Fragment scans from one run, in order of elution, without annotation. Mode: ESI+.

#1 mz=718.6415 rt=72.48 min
340.3880 100 / 351.3185 3
369.4115 24 / 370.4127 56
371.3892 32 / 577.6746 5
700.8700 5 / 701.7443 17

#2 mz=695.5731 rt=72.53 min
161.1328 4 / 311.2959 4
327.2292 100 / 328.2328 35
369.3513 8 / 370.3539 3
428.3906 3 / 678.6895 4
695.5739 49

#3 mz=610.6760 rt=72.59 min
297.1831 9 / 297.8722 3
353.2861 12 / 354.4024 15
591.5800 6 / 592.5873 100

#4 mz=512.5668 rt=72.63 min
339.3812 7 / 340.3844 6
356.3888 20 / 357.3917 92
358.3947 100

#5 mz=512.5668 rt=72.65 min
356.4324 18 / 357.3926 92
358.4042 100 / 494.4807 4
495.4307 12

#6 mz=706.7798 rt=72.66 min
97.1005 4 / 111.1163 3
184.0732 100 / 300.3275 3
338.3780 7 / 356.3882 16
674.6765 5 / 688.7724 4

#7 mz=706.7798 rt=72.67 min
184.0941 27 / 283.2106 4
300.2696 5 / 339.7818 4
384.4726 6 / 397.6733 4
437.9039 3 / 579.6385 6
580.4254 9 / 646.7258 6
647.7693 4 / 651.0865 4
660.9424 9 / 671.8081 11
674.8257 12 / 676.8295 4
688.8112 60 / 689.9067 100

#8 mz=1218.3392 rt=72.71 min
296.3315 3 / 352.3943 3
608.6714 46 / 609.6739 100
610.6770 63 / 611.6806 10

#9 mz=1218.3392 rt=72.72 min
609.0873 92 / 609.7794 100
610.5383 46

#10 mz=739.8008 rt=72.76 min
132.1385 15 / 608.6709 100
609.6738 39

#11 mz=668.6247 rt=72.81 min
288.2937 3 / 311.3669 12
369.4374 49 / 370.3820 100
371.3957 80 / 416.2277 4
422.2344 4 / 608.6261 6
611.2875 5 / 612.4090 7
640.5084 3 / 650.5867 26
651.5784 16 / 652.6104 3
659.4598 5

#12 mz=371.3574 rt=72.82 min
95.0851 1 / 97.1008 1
109.1014 1 / 124.1202 1
133.1007 1 / 135.1168 1
136.1199 1 / 147.1167 1
148.1204 2 / 149.1313 1
150.1366 1 / 161.1321 1
162.1358 1 / 163.1391 1
189.1641 1 / 190.1696 1
216.1829 1 / 245.2186 1
248.2430 1 / 258.2277 1
259.2315 1 / 260.2451 1
261.2471 1 / 274.2602 1
288.2850 1 / 352.3951 1
353.3937 1 / 371.3582 100

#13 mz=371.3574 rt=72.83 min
135.1525 33 / 136.0754 27
147.0992 29 / 148.0440 29
149.0949 26 / 150.1146 25
161.1953 33 / 162.1011 52
175.1224 27 / 176.1768 28
189.1594 24 / 190.2243 40
203.2466 31 / 204.2133 45
205.1894 27 / 217.2328 24
218.2751 23 / 230.2026 44
233.2248 25 / 234.2524 45
235.2555 27 / 243.2428 39
244.2467 100 / 245.2242 58
248.2718 29 / 257.2733 23
258.2430 58 / 259.2545 54
260.2701 68 / 261.2601 36
274.3082 42 / 275.3407 23
287.3531 21 / 288.3138 53
289.3125 45 / 314.3636 23

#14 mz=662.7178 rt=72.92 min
356.4203 25 / 551.4816 19
602.7216 5 / 607.4758 100
620.8458 4 / 644.8112 24
645.7889 19

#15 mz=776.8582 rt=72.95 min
392.4204 3 / 757.7706 3
758.9708 21 / 759.8993 100

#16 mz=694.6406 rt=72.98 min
327.3644 10 / 356.4268 10
369.3604 49 / 370.4159 100
371.4108 69 / 443.2434 3
571.5716 3 / 638.7582 3
658.6914 4 / 676.1935 11
676.8912 16 / 677.7438 71

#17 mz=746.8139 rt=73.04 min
184.0733 100 / 340.3569 3
605.5479 3 / 746.8108 18

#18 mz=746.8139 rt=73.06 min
183.9974 100 / 368.4229 12
370.4140 12 / 379.3083 3
477.6758 4 / 605.6531 95
609.9064 4 / 672.7936 4
686.7049 5 / 687.5602 6
688.7114 5 / 690.8619 4
711.9435 12 / 714.9789 7
716.0317 3 / 718.0693 5
728.8032 54 / 729.8400 96
730.6445 5

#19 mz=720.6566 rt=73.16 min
184.0732 100 / 356.3880 6
608.6307 8

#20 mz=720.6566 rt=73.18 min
184.0006 47 / 244.1807 5
300.3595 7 / 324.2886 7
338.4053 3 / 351.3309 12
352.3946 13 / 353.3223 10
356.3873 13 / 366.0925 5
369.4204 54 / 370.3605 100
371.3791 59 / 409.4306 4
489.6826 3 / 536.6512 3
549.7203 5 / 562.7972 4
564.4613 3 / 566.7402 6
577.6876 5 / 579.5787 10
580.8738 3 / 590.8165 16
605.7172 4 / 608.7423 21
609.8784 4 / 613.7416 3
620.7298 6 / 646.8237 6
648.8588 3 / 660.7463 7
674.8855 8 / 684.8529 4
702.6140 52 / 703.7970 90

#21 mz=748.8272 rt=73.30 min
183.9952 100 / 328.3629 3
356.4136 5 / 364.3489 7
381.3594 61 / 607.7914 4
730.9397 19 / 731.8743 62

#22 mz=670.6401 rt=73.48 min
296.2461 4 / 303.2947 9
323.6532 4 / 369.3124 28
370.4069 55 / 371.3566 60
392.4372 6 / 397.4447 11
411.4959 4 / 414.2941 4
419.7469 5 / 435.0629 7
455.4279 6 / 523.5667 18
525.7596 5 / 538.7069 4
539.6016 7 / 552.8222 11
553.7816 100 / 555.5072 5
556.5776 4 / 570.2589 6
584.7300 4 / 587.7560 6
589.3629 5 / 592.7904 5
596.4301 6 / 611.5624 5
612.6163 27 / 614.8410 8
615.6838 4 / 634.7288 15
635.6417 4 / 642.8177 6
652.6759 71 / 653.6280 29

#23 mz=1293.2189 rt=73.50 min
523.4301 12 / 524.6154 9
576.5833 15 / 603.5587 15
653.5536 21 / 665.8696 13
666.7388 15 / 680.7267 53
681.9194 33 / 682.7958 27
694.8561 16 / 706.8386 9
731.0211 10 / 745.5872 9
771.9203 12 / 993.4651 13
1039.9695 10 / 1041.8708 18
1080.0847 10 / 1083.9768 9
1093.1736 9 / 1110.0215 11
1121.4784 10 / 1163.6887 14
1188.4968 15 / 1192.2522 16
1205.6344 11 / 1207.8928 13
1238.3047 11 / 1257.5267 10
1258.3383 12 / 1261.4025 9
1265.8728 9 / 1274.4117 29
1275.4380 100 / 1276.3999 13

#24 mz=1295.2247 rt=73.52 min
443.1769 17 / 532.6200 15
536.6011 19 / 649.1769 15
666.8146 45 / 667.7731 19
680.7350 17 / 692.7748 16
706.8983 27 / 708.7875 56
734.8949 20 / 736.8752 39
887.1367 23 / 1040.9117 29
1041.9044 24 / 1043.0463 84
1058.9525 20 / 1060.0409 24
1068.3035 16 / 1083.2526 27
1108.8428 17 / 1112.0530 23
1133.1254 19 / 1208.3069 23
1212.0955 20 / 1232.2440 38
1235.0549 51 / 1237.3070 20
1242.4060 27 / 1248.5664 28
1251.4575 40 / 1259.4485 100
1260.4669 28 / 1276.5981 56
1277.4299 94 / 1278.1755 32

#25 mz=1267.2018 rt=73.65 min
449.0659 4 / 619.7186 7
653.9964 8 / 678.8375 6
680.7271 6 / 708.8038 4
717.9097 5 / 726.7041 4
728.9484 5 / 773.0240 7
823.1564 8 / 831.0865 5
854.6851 5 / 897.7977 4
912.0917 5 / 945.1190 4
978.0330 5 / 986.9227 5
1019.2552 5 / 1040.2833 16
1046.9478 5 / 1057.9313 6
1067.2019 4 / 1107.2644 6
1121.8298 10 / 1126.1736 8
1135.2388 8 / 1164.8003 6
1176.6376 4 / 1203.2977 6
1207.2729 14 / 1209.2526 8
1237.0947 5 / 1248.3997 5
1249.4524 100 / 1250.4480 5

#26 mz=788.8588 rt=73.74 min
184.0200 100 / 184.9650 9
552.7535 5 / 730.7028 3
743.9429 3 / 753.1660 5
753.9777 12 / 760.1992 4
769.9194 6 / 770.9208 31
771.9786 55

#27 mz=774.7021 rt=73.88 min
184.0733 100

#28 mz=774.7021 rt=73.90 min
183.9730 33 / 369.3744 49
370.3573 100 / 371.4024 46
745.9225 4 / 746.9709 5
756.0964 6 / 756.8950 21
757.7672 28

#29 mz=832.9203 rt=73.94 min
520.7062 5 / 521.6571 4
561.6151 4 / 576.7279 11
590.7764 8 / 591.8209 4
772.9145 5 / 774.8331 3
797.9705 4 / 814.9708 61
815.9262 100

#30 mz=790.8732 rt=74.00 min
184.0734 100 / 185.0769 9
186.0779 3 / 300.3258 4
534.5970 6 / 772.8621 4
790.8746 67

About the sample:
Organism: Homo sapiens
Mass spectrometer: LTQ Orbitrap Velos
Treatment: icMERS-CoV infection
Material: primary lung fibroblasts
Time: 0 h
Method: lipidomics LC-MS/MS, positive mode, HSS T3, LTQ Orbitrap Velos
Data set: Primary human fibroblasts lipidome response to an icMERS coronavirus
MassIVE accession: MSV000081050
